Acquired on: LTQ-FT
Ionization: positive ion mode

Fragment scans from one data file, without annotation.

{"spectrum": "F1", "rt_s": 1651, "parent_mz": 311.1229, "mz": [136.0521, 165.0598, 182.0851, 294.1747], "intensity": [59, 187, 999, 66]}

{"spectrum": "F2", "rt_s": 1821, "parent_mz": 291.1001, "mz": [144.8888, 161.9893, 274.1547], "intensity": [541, 999, 50]}

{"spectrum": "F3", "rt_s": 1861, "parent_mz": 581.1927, "mz": [291.0761], "intensity": [999]}

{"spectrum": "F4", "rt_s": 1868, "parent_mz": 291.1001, "mz": [144.9235, 161.9420, 274.1839], "intensity": [618, 999, 81]}

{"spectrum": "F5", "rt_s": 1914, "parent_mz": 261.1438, "mz": [85.9973, 131.9538, 198.1026, 243.0823, 244.2259], "intensity": [228, 999, 47, 67, 306]}

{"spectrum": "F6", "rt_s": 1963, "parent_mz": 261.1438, "mz": [85.9720, 131.9993, 198.0290, 243.0760, 244.1124], "intensity": [222, 999, 56, 81, 322]}

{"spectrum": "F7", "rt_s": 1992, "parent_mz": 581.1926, "mz": [291.0865], "intensity": [999]}

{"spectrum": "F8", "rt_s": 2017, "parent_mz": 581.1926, "mz": [291.0852], "intensity": [999]}

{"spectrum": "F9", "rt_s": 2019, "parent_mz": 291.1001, "mz": [144.9245, 161.9763, 170.0059, 273.0271, 274.0440], "intensity": [279, 999, 579, 79, 49]}

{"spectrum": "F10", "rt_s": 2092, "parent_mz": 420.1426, "mz": [144.9672, 161.9675, 251.1496, 291.1057], "intensity": [43, 147, 74, 999]}

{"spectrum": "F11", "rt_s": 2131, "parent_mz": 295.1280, "mz": [119.9389, 165.9855, 278.0930], "intensity": [179, 999, 74]}

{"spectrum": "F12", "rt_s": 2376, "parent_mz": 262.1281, "mz": [86.0018, 131.9536, 216.0451, 243.9825], "intensity": [70, 389, 680, 999]}

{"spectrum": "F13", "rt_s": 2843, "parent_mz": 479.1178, "mz": [317.0984], "intensity": [999]}

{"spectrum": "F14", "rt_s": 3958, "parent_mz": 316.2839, "mz": [262.3124, 280.3323, 298.2800], "intensity": [42, 569, 999]}

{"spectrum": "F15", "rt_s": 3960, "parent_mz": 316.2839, "mz": [280.3326, 298.2794], "intensity": [635, 999]}

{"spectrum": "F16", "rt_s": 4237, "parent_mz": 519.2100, "mz": [297.0441, 327.1708, 357.8871, 370.0790, 429.4672, 457.7017, 476.8304, 483.0690, 500.5606, 501.1894, 505.5203, 509.3927, 511.3062, 516.5808], "intensity": [246, 242, 156, 186, 179, 335, 343, 199, 328, 999, 175, 220, 166, 189]}

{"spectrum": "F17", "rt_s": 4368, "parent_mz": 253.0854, "mz": [128.9738, 150.9548, 152.0219, 159.1487, 167.1073, 169.0340, 181.1560, 185.1335, 197.2048, 217.1934, 225.1598, 235.1724, 238.1604, 253.0888], "intensity": [165, 905, 82, 63, 64, 43, 40, 55, 93, 66, 130, 241, 229, 999]}

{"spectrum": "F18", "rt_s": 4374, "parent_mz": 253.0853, "mz": [129.9859, 151.0085, 152.0331, 152.9521, 167.1217, 168.1450, 169.9815, 195.1010, 197.9918, 209.1810, 226.0787, 238.3003, 239.1730, 253.0886], "intensity": [93, 768, 570, 66, 50, 72, 46, 47, 77, 81, 132, 80, 169, 999]}

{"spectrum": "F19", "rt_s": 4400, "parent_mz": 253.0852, "mz": [129.0344, 130.1672, 150.9981, 151.9968, 165.8824, 168.0441, 180.2137, 198.1313, 208.9191, 226.0762, 236.9022, 238.2503, 239.2559], "intensity": [52, 43, 999, 882, 52, 82, 52, 54, 52, 207, 48, 154, 137]}

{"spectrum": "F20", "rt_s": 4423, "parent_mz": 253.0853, "mz": [129.0320, 130.0025, 150.9419, 151.9304, 153.0796, 210.2181, 225.0678, 226.0687, 238.1211, 239.0152, 250.9229], "intensity": [149, 95, 999, 526, 44, 47, 43, 107, 147, 230, 62]}

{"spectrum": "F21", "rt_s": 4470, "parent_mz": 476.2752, "mz": [335.2795, 458.1762], "intensity": [999, 47]}

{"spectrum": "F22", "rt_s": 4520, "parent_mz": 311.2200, "mz": [253.1177, 275.1966, 293.2134], "intensity": [66, 165, 999]}

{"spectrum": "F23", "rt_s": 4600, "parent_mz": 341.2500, "mz": [323.2446], "intensity": [999]}

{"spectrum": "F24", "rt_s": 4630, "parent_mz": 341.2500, "mz": [120.9930, 247.1931, 323.2438], "intensity": [48, 75, 999]}

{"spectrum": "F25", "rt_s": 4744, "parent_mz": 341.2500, "mz": [247.2729, 323.2465], "intensity": [74, 999]}

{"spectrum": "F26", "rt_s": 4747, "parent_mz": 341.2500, "mz": [323.2429], "intensity": [999]}

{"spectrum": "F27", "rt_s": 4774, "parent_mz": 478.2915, "mz": [337.2576, 460.2868], "intensity": [999, 50]}

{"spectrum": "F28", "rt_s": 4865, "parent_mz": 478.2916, "mz": [337.3838, 417.1520, 460.2396], "intensity": [554, 48, 999]}

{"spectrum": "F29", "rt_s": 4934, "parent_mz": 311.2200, "mz": [253.1370, 265.1171, 275.1986, 293.2041], "intensity": [50, 77, 113, 999]}

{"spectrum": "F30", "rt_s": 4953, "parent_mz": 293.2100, "mz": [257.2175, 275.2040], "intensity": [61, 999]}

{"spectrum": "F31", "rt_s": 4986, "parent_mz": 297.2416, "mz": [138.9991, 182.8708, 197.1093, 239.1465, 251.1464, 261.1963, 279.2390], "intensity": [62, 47, 43, 102, 42, 85, 999]}

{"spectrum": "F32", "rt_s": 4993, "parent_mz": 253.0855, "mz": [128.9653, 151.0597, 152.0524, 162.9235, 183.0524, 183.9927, 195.0950, 197.0340, 207.1348, 211.2045, 217.0213, 225.1467, 235.1876, 238.1718], "intensity": [160, 999, 106, 120, 95, 87, 157, 87, 132, 234, 132, 221, 532, 368]}

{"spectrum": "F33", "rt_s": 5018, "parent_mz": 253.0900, "mz": [122.9991, 128.9239, 137.0988, 151.0557, 152.9523, 163.0345, 194.9416, 197.0199, 207.0114, 209.1107, 210.8118, 217.1655, 235.1833, 238.1425], "intensity": [79, 126, 91, 999, 101, 173, 79, 169, 119, 99, 113, 355, 809, 132]}

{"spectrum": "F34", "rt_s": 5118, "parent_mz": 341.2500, "mz": [135.0124, 231.1182, 247.2256, 305.2353, 323.2443], "intensity": [47, 55, 110, 44, 999]}

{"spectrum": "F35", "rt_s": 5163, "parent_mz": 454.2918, "mz": [313.3206, 436.1914], "intensity": [500, 999]}

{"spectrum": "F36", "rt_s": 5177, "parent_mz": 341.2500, "mz": [135.0254, 142.9735, 161.0686, 163.0327, 245.1947, 247.2117, 323.2471], "intensity": [59, 60, 55, 58, 65, 110, 999]}

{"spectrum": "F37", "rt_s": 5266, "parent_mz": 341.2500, "mz": [112.8717, 120.9982, 135.1310, 136.9606, 187.0670, 202.9286, 218.9448, 247.2910, 266.8629, 299.2245, 323.2290], "intensity": [132, 49, 62, 42, 47, 44, 46, 152, 103, 49, 999]}

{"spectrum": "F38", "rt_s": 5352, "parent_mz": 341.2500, "mz": [112.9142, 128.9883, 145.0323, 162.9514, 194.9678, 218.8709, 235.0383, 266.8694, 323.2471], "intensity": [168, 61, 217, 44, 64, 221, 53, 264, 999]}

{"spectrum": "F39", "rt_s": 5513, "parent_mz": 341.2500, "mz": [112.9901, 135.0511, 137.0614, 144.9670, 156.8496, 173.0456, 218.9590, 266.8534, 305.2595, 313.2003, 323.2467], "intensity": [75, 56, 48, 70, 40, 44, 65, 115, 57, 47, 999]}

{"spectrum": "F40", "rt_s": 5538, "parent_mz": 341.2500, "mz": [112.9373, 121.0431, 144.8394, 168.9800, 173.0627, 194.9037, 203.0913, 218.9611, 234.9651, 266.9526, 323.2318], "intensity": [97, 40, 51, 52, 63, 40, 44, 60, 64, 134, 999]}

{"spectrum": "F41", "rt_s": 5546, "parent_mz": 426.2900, "mz": [306.1675, 310.1562, 321.0638, 324.2670, 334.0674, 336.2732, 343.3178, 352.2774, 361.3134, 380.3170, 385.1931, 390.8857, 398.3292, 408.2650], "intensity": [235, 160, 44, 143, 44, 89, 89, 828, 248, 230, 47, 49, 300, 999]}

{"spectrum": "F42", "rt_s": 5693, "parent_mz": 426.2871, "mz": [227.2578, 268.3339, 320.0360, 335.6891, 339.0923, 357.1552, 366.1616, 373.1271, 380.0151, 388.2587, 394.6893, 398.3720, 408.2794, 417.0844], "intensity": [95, 95, 102, 118, 267, 188, 134, 109, 140, 131, 87, 196, 999, 136]}

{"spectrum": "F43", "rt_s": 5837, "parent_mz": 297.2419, "mz": [139.0046, 197.1422, 239.2057, 279.2407], "intensity": [128, 40, 156, 999]}

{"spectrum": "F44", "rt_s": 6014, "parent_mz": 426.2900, "mz": [142.1101, 152.8156, 186.9564, 270.8998, 304.3210, 337.3804, 341.1063, 377.0755, 380.2079, 395.3369, 407.3867, 408.2782, 409.3325, 410.3410], "intensity": [86, 71, 77, 63, 66, 134, 174, 65, 147, 125, 317, 999, 406, 105]}

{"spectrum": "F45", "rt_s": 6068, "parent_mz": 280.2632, "mz": [245.2258, 263.2443], "intensity": [458, 999]}
